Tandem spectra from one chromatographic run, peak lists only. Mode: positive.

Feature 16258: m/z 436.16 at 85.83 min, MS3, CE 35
(179.947,69)
(282.268,147)
(393.225,999)
(418.051,62)

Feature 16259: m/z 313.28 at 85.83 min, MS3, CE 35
(95.092,291)
(96.973,903)
(110.949,162)
(117.080,213)
(123.130,708)
(137.301,567)
(237.327,546)
(238.867,214)
(257.109,999)

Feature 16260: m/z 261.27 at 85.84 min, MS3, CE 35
(119.222,40)
(135.013,64)
(147.171,59)
(149.126,31)
(159.213,53)
(163.142,56)
(173.201,100)
(174.999,36)
(177.179,22)
(187.236,58)
(189.313,66)
(202.929,31)
(217.588,131)
(243.233,999)

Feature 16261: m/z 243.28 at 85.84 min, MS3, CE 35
(92.640,263)
(133.149,399)
(135.138,153)
(144.966,123)
(146.858,284)
(149.002,255)
(159.081,607)
(162.831,61)
(172.959,999)
(175.233,592)
(187.247,736)
(201.333,593)
(215.102,502)

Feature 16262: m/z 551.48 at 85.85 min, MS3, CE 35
(239.212,999)
(509.479,479)

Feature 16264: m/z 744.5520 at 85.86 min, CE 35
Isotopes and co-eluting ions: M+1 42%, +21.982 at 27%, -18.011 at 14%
(603.126,300)
(603.731,999)

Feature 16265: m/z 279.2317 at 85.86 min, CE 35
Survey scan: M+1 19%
(80.957,63)
(95.029,130)
(108.998,138)
(122.943,233)
(137.010,171)
(147.136,55)
(149.130,82)
(151.025,140)
(159.083,58)
(161.118,53)
(163.118,72)
(165.026,135)
(173.151,50)
(177.100,113)
(179.188,140)
(181.078,90)
(183.041,56)
(187.128,111)
(191.147,53)
(195.178,124)
(197.126,51)
(205.039,142)
(209.148,268)
(219.162,81)
(223.114,296)
(237.175,93)
(243.170,465)
(261.196,999)

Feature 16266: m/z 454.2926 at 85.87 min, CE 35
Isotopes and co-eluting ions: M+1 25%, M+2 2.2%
(313.384,383)
(393.276,37)
(436.147,999)

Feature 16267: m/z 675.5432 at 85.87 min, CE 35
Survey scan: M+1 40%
(342.937,65)
(358.339,381)
(419.733,133)
(447.392,133)
(483.359,79)
(507.390,495)
(544.477,59)
(563.600,102)
(601.327,179)
(615.681,128)
(621.910,256)
(639.095,162)
(657.433,999)
(658.248,93)

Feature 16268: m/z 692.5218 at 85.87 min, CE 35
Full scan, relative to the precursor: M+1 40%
(504.818,30)
(550.982,130)
(551.671,999)
(674.532,26)

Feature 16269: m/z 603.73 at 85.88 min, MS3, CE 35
(155.923,72)
(204.878,45)
(247.293,113)
(263.408,60)
(265.227,999)
(301.070,151)
(305.028,118)
(321.243,188)
(339.342,315)
(529.735,452)

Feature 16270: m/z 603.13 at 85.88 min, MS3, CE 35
(176.923,24)
(197.071,98)
(201.208,31)
(212.273,27)
(237.180,31)
(245.129,27)
(247.305,166)
(249.256,63)
(251.087,44)
(263.185,23)
(265.330,999)
(266.050,23)
(285.260,63)
(303.039,79)
(305.703,36)
(321.418,29)
(323.152,49)
(339.189,383)
(342.705,77)
(371.502,25)
(399.419,48)
(410.517,88)
(510.688,34)
(512.104,74)
(529.550,156)
(549.816,92)
(567.907,132)

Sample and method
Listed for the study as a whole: food metagenome, blank sample
Instrument: LTQ-FT (Thermo Fisher Scientific)
This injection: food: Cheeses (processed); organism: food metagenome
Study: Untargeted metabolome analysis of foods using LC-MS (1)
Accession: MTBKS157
